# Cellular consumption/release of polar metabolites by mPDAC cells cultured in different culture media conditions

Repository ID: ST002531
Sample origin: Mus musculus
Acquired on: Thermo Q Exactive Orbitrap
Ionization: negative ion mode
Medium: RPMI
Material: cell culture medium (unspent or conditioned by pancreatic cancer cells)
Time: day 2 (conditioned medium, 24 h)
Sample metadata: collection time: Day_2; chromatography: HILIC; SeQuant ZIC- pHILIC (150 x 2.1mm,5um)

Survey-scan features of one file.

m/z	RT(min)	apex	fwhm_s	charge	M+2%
686.554	2.03	3.5e5	15	-	-
255.108	2.03	3.3e5	13	-	-
373.172	2.03	2.9e5	15	-	-
269.124	2.05	1.0e6	12	-	-
209.087	2.05	4.5e5	9	-	-
241.219	2.05	3.0e5	19	-	-
159.521	2.05	2.8e5	7	-	-
367.246	2.06	4.2e5	22	-	-
638.076	2.06	2.6e5	9	-	-
429.198	2.08	2.5e5	24	-	-
353.052	2.12	4.4e5	12	1	-
248.082	2.12	4.2e5	17	-	-
157.124	2.20	5.3e5	6	1	-
498.293	2.20	2.9e5	16	-	-
217.054	2.22	2.2e6	8	1	-
220.064	2.22	8.0e5	11	1	-
216.058	2.22	5.3e5	8	-	-
230.999	2.24	2.9e5	8	-	-
273.100	2.34	2.7e5	12	1	-
143.109	2.34	2.5e5	12	-	-
391.288	2.40	1.3e6	14	1	3
187.008	2.44	2.0e6	10	1	4
257.105	2.48	2.9e5	12	1	-
129.057	2.50	1.4e7	5	1	1
104.000	2.52	1.1e6	27	-	-
215.094	2.52	6.9e5	7	1	-
188.953	2.52	3.6e5	8	1	70
207.014	2.52	3.1e5	11	1	-
182.047	2.54	2.9e5	10	-	-
94.981	2.60	3.9e6	5	-	-
116.929	2.60	1.2e6	28	-	-
84.010	2.64	1.2e6	20	1	-
94.981	2.66	4.2e6	22	-	-
84.010	2.74	1.1e6	39	-	-
172.993	2.74	4.7e5	13	1	5
149.002	2.74	3.0e5	15	1	-
172.959	2.76	1.1e6	37	-	-
195.907	2.82	3.8e5	47	-	-
194.907	2.84	2.5e6	48	-	-
116.929	2.84	1.0e6	11	-	-
371.062	2.86	6.6e5	16	1	4
94.981	2.96	3.9e6	8	-	-
100.986	3.00	5.0e5	16	-	-
104.000	3.02	1.2e6	30	-	-
75.009	3.04	1.2e6	4	-	-
94.981	3.08	4.0e6	10	-	-
96.970	3.08	4.7e5	22	-	-
75.009	3.18	1.4e7	7	-	-
104.000	3.24	1.5e6	16	-	-
75.009	3.26	1.8e7	5	-	-
75.009	3.30	1.9e7	10	1	1
108.997	3.44	2.5e5	22	-	-
75.009	3.52	1.1e7	5	-	-
371.062	3.52	2.1e6	7	1	4
237.126	3.52	7.9e5	16	1	-
115.041	3.52	4.6e5	6	1	-
139.065	3.52	4.2e5	6	-	-
147.013	3.52	2.9e5	6	-	-
245.105	3.52	2.8e5	6	1	-
127.062	3.54	1.2e6	6	-	-
121.042	3.54	9.8e5	6	1	-
178.052	3.56	2.5e5	8	1	-
94.981	3.58	3.9e6	5	-	-
105.937	3.58	2.4e5	6	-	-
121.030	3.60	8.9e5	8	1	-
123.903	3.60	4.8e5	7	-	-
75.009	3.62	1.1e7	12	-	-
173.047	3.66	7.1e5	10	1	-
105.937	3.68	3.3e5	12	-	-
353.052	3.74	4.7e6	15	1	4
123.903	3.76	4.2e5	12	-	-
527.018	3.76	4.1e5	16	1	10
124.992	3.78	3.3e5	5	-	-
75.009	3.82	5.5e6	18	-	-
94.981	3.82	4.1e6	4	-	-
116.929	3.87	7.8e5	29	-	-
124.992	3.87	4.7e5	7	-	-
96.970	3.87	4.2e5	6	-	-
94.981	3.91	4.3e6	7	-	-
183.068	3.97	1.6e6	13	1	1
94.981	3.99	4.3e6	12	-	-
116.929	3.99	7.2e5	11	-	-
168.068	4.11	9.3e5	13	1	-
94.981	4.13	4.4e6	11	-	-
137.037	4.15	3.6e5	12	1	-
116.929	4.25	7.7e5	6	-	-
84.010	4.37	8.8e5	30	-	-
75.009	4.39	1.3e6	8	-	-
100.986	4.39	5.1e5	22	-	-
96.970	4.39	4.2e5	6	-	-
75.009	4.47	9.8e5	17	-	-
100.986	4.57	4.8e5	8	-	-
96.970	4.59	4.2e5	13	-	-
242.015	4.63	2.7e5	15	1	6
100.986	4.67	5.0e5	12	-	-
96.970	4.67	4.4e5	7	-	-
272.885	4.69	5.5e5	104	-	-
143.072	4.69	3.0e5	16	1	-
116.929	4.71	7.4e5	29	-	-
87.009	4.73	1.6e6	5	-	-
87.009	4.81	9.5e6	8	-	-
94.981	4.83	4.8e6	41	-	-
178.052	4.87	4.8e5	15	1	-
139.065	4.87	2.4e5	15	-	-
88.013	4.89	2.4e5	13	-	-
87.009	4.95	9.3e6	12	-	-
96.970	4.97	4.3e5	27	-	-
110.977	4.97	4.1e5	6	-	-
110.977	5.03	4.5e5	7	-	-
100.986	5.05	4.9e5	14	-	-
218.105	5.13	5.3e5	17	1	-
227.135	5.13	2.7e5	18	-	-
94.981	5.15	5.0e6	18	-	-
115.071	5.17	5.4e5	14	1	-
84.952	5.27	1.1e6	6	-	-
257.921	5.31	2.6e5	17	-	-
82.955	5.33	4.2e6	7	-	-
84.952	5.35	1.4e6	5	-	-
334.899	5.35	4.5e5	17	-	-
94.981	5.37	5.0e6	10	1	-
256.921	5.37	2.6e6	17	-	-
258.918	5.37	9.7e5	17	1	7
82.955	5.43	4.6e6	10	-	-
84.010	5.43	9.9e5	64	-	-
164.073	5.45	4.3e6	17	1	-
338.040	5.49	3.2e5	18	1	8
173.047	5.63	9.8e5	16	1	1
96.971	5.63	4.1e5	12	-	-
94.051	5.69	1.7e6	6	-	-
92.035	5.69	2.9e5	6	-	-
195.907	5.71	3.6e5	35	-	-
94.051	5.75	2.0e6	8	-	-
148.072	5.75	1.5e6	17	-	-
116.929	5.75	7.1e5	25	-	-
322.039	5.75	3.0e5	18	1	8
292.142	5.77	8.0e5	25	1	-
120.047	5.77	2.9e5	14	-	-
107.054	5.81	1.4e6	16	-	-
94.981	5.83	5.7e6	12	-	-
272.885	5.83	6.0e5	36	-	-
130.088	5.83	2.5e5	5	-	-
126.021	5.83	2.4e5	17	1	-
194.907	5.87	2.3e6	36	-	-
343.075	5.87	2.7e5	29	1	-
172.959	5.89	1.2e6	43	-	-
89.025	5.93	3.9e6	4	-	-
140.049	5.93	6.4e5	16	-	-
92.035	5.97	4.8e6	5	-	-
89.025	6.05	5.4e7	6	-	-
224.024	6.05	2.5e5	6	-	-
130.088	6.09	1.8e7	7	-	-
288.988	6.09	4.5e5	12	-	-
270.977	6.09	3.7e5	12	-	-
304.055	6.09	3.0e5	14	-	-
130.088	6.17	2.1e7	9	1	-
94.981	6.17	6.4e6	39	-	-
92.035	6.19	5.0e7	14	-	-
190.053	6.19	1.3e7	13	1	-
186.047	6.19	3.8e6	13	1	25
189.057	6.19	3.0e6	14	1	13
193.063	6.19	2.3e6	13	-	-
192.067	6.19	5.5e5	13	-	-
115.021	6.19	4.6e5	18	-	-
94.039	6.19	2.4e5	18	-	-
89.025	6.21	1.1e8	8	1	1
187.043	6.21	1.7e7	13	1	1
133.032	6.21	3.1e5	20	-	-
221.014	6.21	3.1e5	6	-	-
92.043	6.23	2.6e5	11	-	-
92.038	6.25	3.7e5	15	-	-
89.025	6.27	1.1e8	9	1	-
92.032	6.27	2.9e5	16	-	-
92.035	6.33	3.7e7	8	-	-
89.027	6.33	1.4e6	18	1	-
89.028	6.33	6.2e5	7	1	-
89.022	6.33	4.8e5	7	-	-
221.014	6.37	5.1e5	5	-	-
224.024	6.37	5.0e5	5	-	-
146.967	6.39	2.4e6	18	-	-
123.990	6.39	7.3e5	12	-	-
96.970	6.39	4.6e5	42	-	-
313.933	6.41	3.9e5	27	-	-
100.986	6.43	4.5e5	44	-	-
235.955	6.45	2.6e6	30	-	-
130.088	6.49	1.3e7	7	-	-
84.010	6.53	1.5e6	39	-	-
130.088	6.57	2.0e7	5	1	-
96.970	6.59	4.5e5	5	-	-
94.981	6.61	6.4e6	12	-	-
128.036	6.61	8.2e5	5	-	-
100.986	6.63	4.6e5	36	-	-
104.000	6.67	1.2e6	7	-	-
96.970	6.67	4.4e5	43	-	-
271.064	6.71	8.9e5	15	1	2
172.959	6.73	8.5e5	27	-	-
84.010	6.83	1.6e6	10	-	-
104.000	6.83	1.4e6	33	-	-
128.036	6.85	3.1e7	8	-	-
133.053	6.85	6.4e6	8	-	-
148.045	6.85	3.3e6	8	1	4
